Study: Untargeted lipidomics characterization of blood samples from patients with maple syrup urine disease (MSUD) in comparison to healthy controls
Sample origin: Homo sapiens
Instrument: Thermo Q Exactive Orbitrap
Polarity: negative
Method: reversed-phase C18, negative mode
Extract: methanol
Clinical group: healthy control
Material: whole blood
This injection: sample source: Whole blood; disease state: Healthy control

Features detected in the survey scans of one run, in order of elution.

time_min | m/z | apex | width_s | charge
1.76 | 636.316 | 2.1e4 | 5 | -
1.76 | 548.245 | 1.6e4 | 7 | -
1.76 | 1287.394 | 1.6e4 | 7 | -
1.76 | 401.694 | 1.5e4 | 2 | -
1.76 | 1025.478 | 1.5e4 | 2 | -
1.76 | 127.039 | 1.5e4 | 45 | -
1.76 | 377.238 | 1.5e4 | 3 | -
1.76 | 221.122 | 1.3e4 | 3 | -
1.77 | 544.269 | 2.2e5 | 3 | 1
1.77 | 595.289 | 1.4e5 | 3 | 1
1.77 | 160.934 | 1.1e5 | 58 | -
1.77 | 489.359 | 8.2e4 | 3 | 1
1.77 | 291.200 | 7.8e4 | 12 | 1
1.77 | 463.166 | 6.2e4 | 3 | -
1.77 | 520.268 | 4.9e4 | 3 | -
1.77 | 441.253 | 4.8e4 | 4 | -
1.77 | 449.328 | 4.3e4 | 3 | -
1.77 | 159.938 | 3.5e4 | 50 | -
1.77 | 249.186 | 3.0e4 | 3 | -
1.77 | 981.526 | 2.9e4 | 3 | -
1.77 | 711.827 | 1.9e4 | 7 | 1
1.77 | 561.252 | 1.7e4 | 4 | -
1.77 | 465.162 | 1.7e4 | 2 | -
1.77 | 396.252 | 1.6e4 | 4 | -
1.77 | 411.312 | 1.3e4 | 5 | -
1.77 | 204.026 | 1.2e4 | 9 | -
1.77 | 475.343 | 1.2e4 | 4 | -
1.78 | 283.228 | 5.6e4 | 17 | -
1.78 | 616.173 | 5.0e4 | 13 | -
1.78 | 618.287 | 4.3e4 | 15 | -
1.78 | 457.354 | 4.0e4 | 4 | 1
1.78 | 429.333 | 3.7e4 | 4 | -
1.78 | 736.369 | 3.2e4 | 5 | 1
1.78 | 631.184 | 2.6e4 | 10 | -
1.78 | 485.279 | 2.4e4 | 4 | -
1.78 | 706.394 | 1.6e4 | 3 | -
1.78 | 422.328 | 1.4e4 | 2 | -
1.78 | 436.315 | 1.3e4 | 3 | -
1.78 | 316.890 | 1.2e4 | 41 | -
1.79 | 429.301 | 1.7e5 | 3 | 1
1.79 | 281.213 | 3.0e4 | 3 | -
1.79 | 389.271 | 3.0e4 | 8 | -
1.79 | 1023.536 | 2.4e4 | 4 | -
1.79 | 666.325 | 1.9e4 | 2 | -
1.79 | 570.284 | 1.8e4 | 9 | -
1.79 | 187.133 | 1.5e4 | 83 | -
1.79 | 367.286 | 1.4e4 | 7 | -
1.80 | 609.282 | 4.8e4 | 12 | 2
1.80 | 650.368 | 3.2e4 | 3 | -
1.80 | 780.393 | 1.6e4 | 4 | -
1.80 | 720.411 | 1.6e4 | 3 | -
1.80 | 612.780 | 1.5e4 | 4 | -
1.80 | 546.249 | 1.5e4 | 5 | -
1.80 | 285.207 | 1.4e4 | 30 | -
1.80 | 301.217 | 1.3e4 | 7 | -
1.81 | 225.186 | 2.6e5 | 4 | 1
1.81 | 460.245 | 5.6e4 | 4 | -
1.81 | 504.310 | 3.0e4 | 4 | -
1.81 | 806.411 | 2.7e4 | 4 | -
1.81 | 617.783 | 2.2e4 | 17 | -
1.81 | 476.220 | 1.6e4 | 3 | -
1.81 | 724.369 | 1.6e4 | 3 | -
1.81 | 551.396 | 1.2e4 | 3 | -
1.82 | 664.384 | 1.1e5 | 3 | 1
1.82 | 925.463 | 5.0e4 | 3 | -
1.82 | 769.380 | 4.9e4 | 2 | -
1.82 | 764.400 | 2.2e4 | 3 | -
1.82 | 994.415 | 1.6e4 | 2 | -
1.82 | 162.048 | 1.5e4 | 37 | -
1.82 | 520.305 | 1.4e4 | 3 | -
1.82 | 668.343 | 1.4e4 | 3 | -
1.82 | 782.368 | 9.4e4 | 3 | 1
1.82 | 680.342 | 8.6e4 | 3 | 1
1.82 | 752.394 | 7.1e4 | 2 | -
1.82 | 390.680 | 6.9e4 | 3 | -
1.82 | 610.290 | 6.5e4 | 21 | -
1.82 | 323.190 | 4.3e4 | 3 | -
1.82 | 768.351 | 4.1e4 | 2 | -
1.82 | 542.289 | 4.0e4 | 6 | -
1.82 | 750.385 | 3.8e4 | 4 | 1
1.82 | 497.947 | 3.3e4 | 3 | -
1.82 | 762.384 | 2.9e4 | 3 | -
1.82 | 525.243 | 2.7e4 | 4 | -
1.82 | 527.396 | 2.6e4 | 2 | -
1.82 | 923.446 | 2.5e4 | 3 | -
1.82 | 508.373 | 1.8e4 | 7 | -
1.82 | 706.359 | 1.8e4 | 4 | -
1.82 | 461.291 | 1.7e4 | 3 | -
1.82 | 171.065 | 1.5e4 | 6 | -
1.83 | 594.342 | 1.8e5 | 3 | 1
1.83 | 347.259 | 1.4e5 | 3 | 1
1.83 | 421.227 | 7.4e4 | 3 | -
1.83 | 345.244 | 5.9e4 | 3 | -
1.83 | 311.259 | 5.2e4 | 4 | -
1.83 | 357.265 | 4.2e4 | 12 | -
1.83 | 345.280 | 2.7e4 | 2 | -
1.83 | 512.299 | 2.3e4 | 2 | -
1.83 | 329.249 | 2.2e4 | 16 | -
1.83 | 788.401 | 2.2e4 | 5 | -
1.83 | 613.785 | 1.5e4 | 7 | -
1.83 | 257.140 | 1.1e4 | 7 | -
1.85 | 323.259 | 2.9e5 | 3 | 1
1.85 | 600.331 | 1.2e5 | 3 | -
1.85 | 604.782 | 6.5e4 | 4 | 2
1.85 | 337.185 | 5.7e4 | 9 | -
1.85 | 447.312 | 4.0e4 | 3 | -
1.85 | 583.187 | 2.9e4 | 2 | -
1.85 | 1064.635 | 2.8e4 | 2 | -
1.85 | 405.198 | 2.5e4 | 2 | -
1.85 | 557.333 | 2.4e4 | 8 | -
1.85 | 738.383 | 2.1e4 | 4 | -
1.85 | 174.933 | 2.1e4 | 23 | -
1.85 | 664.348 | 1.5e4 | 4 | -
1.85 | 576.331 | 1.2e5 | 4 | 1
1.85 | 678.399 | 5.4e4 | 4 | -
1.85 | 810.399 | 5.0e4 | 4 | -
1.85 | 507.273 | 4.8e4 | 2 | -
1.85 | 680.415 | 3.0e4 | 3 | -
1.85 | 528.273 | 2.6e4 | 4 | -
1.85 | 810.530 | 1.6e4 | 47 | -
1.86 | 457.236 | 1.5e5 | 4 | 1
1.86 | 327.254 | 7.8e4 | 3 | 1
1.86 | 339.140 | 3.2e4 | 3 | -
1.86 | 456.333 | 2.9e4 | 2 | -
1.86 | 469.354 | 2.4e4 | 3 | -
1.86 | 285.271 | 2.1e4 | 64 | -
1.86 | 778.414 | 1.7e4 | 7 | -
1.86 | 567.270 | 1.6e4 | 3 | -
1.86 | 790.415 | 1.4e4 | 4 | -
1.86 | 389.180 | 1.4e4 | 4 | -
1.86 | 462.331 | 1.1e4 | 7 | -
1.87 | 431.317 | 2.1e5 | 3 | 1
1.87 | 604.364 | 1.4e5 | 3 | 1
1.87 | 449.328 | 1.3e5 | 3 | 1
1.87 | 321.244 | 1.1e5 | 5 | 1
1.87 | 722.387 | 1.1e5 | 3 | 1
1.87 | 433.236 | 9.6e4 | 3 | 1
1.87 | 407.187 | 8.9e4 | 4 | 1
1.87 | 622.336 | 7.6e4 | 3 | 1
1.87 | 720.371 | 5.1e4 | 3 | -
1.87 | 410.162 | 4.1e4 | 4 | -
1.87 | 484.373 | 3.9e4 | 8 | -
1.87 | 554.347 | 3.3e4 | 3 | -
1.87 | 690.399 | 2.7e4 | 3 | -
1.87 | 780.425 | 2.4e4 | 2 | -
1.87 | 423.162 | 2.1e4 | 2 | -
1.87 | 532.251 | 2.0e4 | 4 | -
1.87 | 748.441 | 1.9e4 | 3 | -
1.87 | 582.276 | 1.8e4 | 4 | -
1.87 | 776.401 | 1.8e4 | 4 | -
1.87 | 180.923 | 1.5e4 | 59 | -
1.88 | 147.790 | 6.7e4 | 4 | -
1.88 | 183.012 | 5.4e4 | 5 | -
1.88 | 441.359 | 5.4e4 | 3 | -
1.88 | 1107.596 | 4.7e4 | 4 | 1
1.88 | 611.037 | 4.3e4 | 3 | -
1.88 | 365.270 | 3.6e4 | 3 | -
1.88 | 367.216 | 2.9e4 | 4 | -
1.88 | 750.455 | 1.5e4 | 2 | -
1.89 | 213.186 | 2.0e5 | 27 | 1
1.89 | 572.338 | 2.0e5 | 3 | 1
1.89 | 250.145 | 1.4e5 | 3 | -
1.89 | 694.430 | 7.6e4 | 3 | 1
1.89 | 692.415 | 7.4e4 | 4 | 1
1.89 | 710.347 | 5.9e4 | 2 | -
1.89 | 621.305 | 5.7e4 | 3 | -
1.89 | 708.374 | 5.4e4 | 4 | 1
1.89 | 584.785 | 5.3e4 | 3 | 2
1.89 | 411.312 | 4.8e4 | 4 | -
1.89 | 413.248 | 4.6e4 | 3 | -
1.89 | 305.216 | 4.5e4 | 6 | -
1.89 | 474.263 | 4.3e4 | 5 | -
1.89 | 373.275 | 3.8e4 | 3 | -
1.89 | 720.831 | 2.9e4 | 5 | 2
1.89 | 546.284 | 2.9e4 | 3 | -
1.89 | 433.333 | 1.8e4 | 2 | -
1.89 | 172.141 | 1.6e4 | 53 | -
1.89 | 225.149 | 1.6e4 | 40 | -
1.89 | 355.249 | 1.5e4 | 9 | -
1.89 | 255.247 | 1.4e4 | 22 | -
1.90 | 552.296 | 1.5e5 | 3 | 1
1.90 | 706.430 | 1.3e5 | 4 | 1
1.90 | 483.369 | 1.0e5 | 9 | -
1.90 | 794.440 | 8.6e4 | 3 | -
1.90 | 601.285 | 5.5e4 | 17 | 2
1.90 | 537.416 | 5.4e4 | 3 | -
1.90 | 578.310 | 3.5e4 | 5 | -
1.90 | 736.440 | 2.4e4 | 8 | -
1.90 | 200.858 | 2.0e4 | 36 | -
1.90 | 843.486 | 1.3e4 | 6 | -
1.90 | 185.111 | 1.3e4 | 62 | -
1.91 | 566.310 | 2.9e5 | 3 | 1
1.91 | 415.263 | 2.2e5 | 3 | -
1.91 | 650.332 | 5.6e4 | 3 | -
1.91 | 524.764 | 3.3e4 | 6 | 2
1.91 | 388.158 | 3.2e4 | 2 | -
1.91 | 1048.519 | 3.1e4 | 3 | -
1.91 | 636.352 | 2.5e4 | 4 | -
1.91 | 1050.534 | 2.4e4 | 3 | 1
1.91 | 390.295 | 1.8e4 | 23 | -
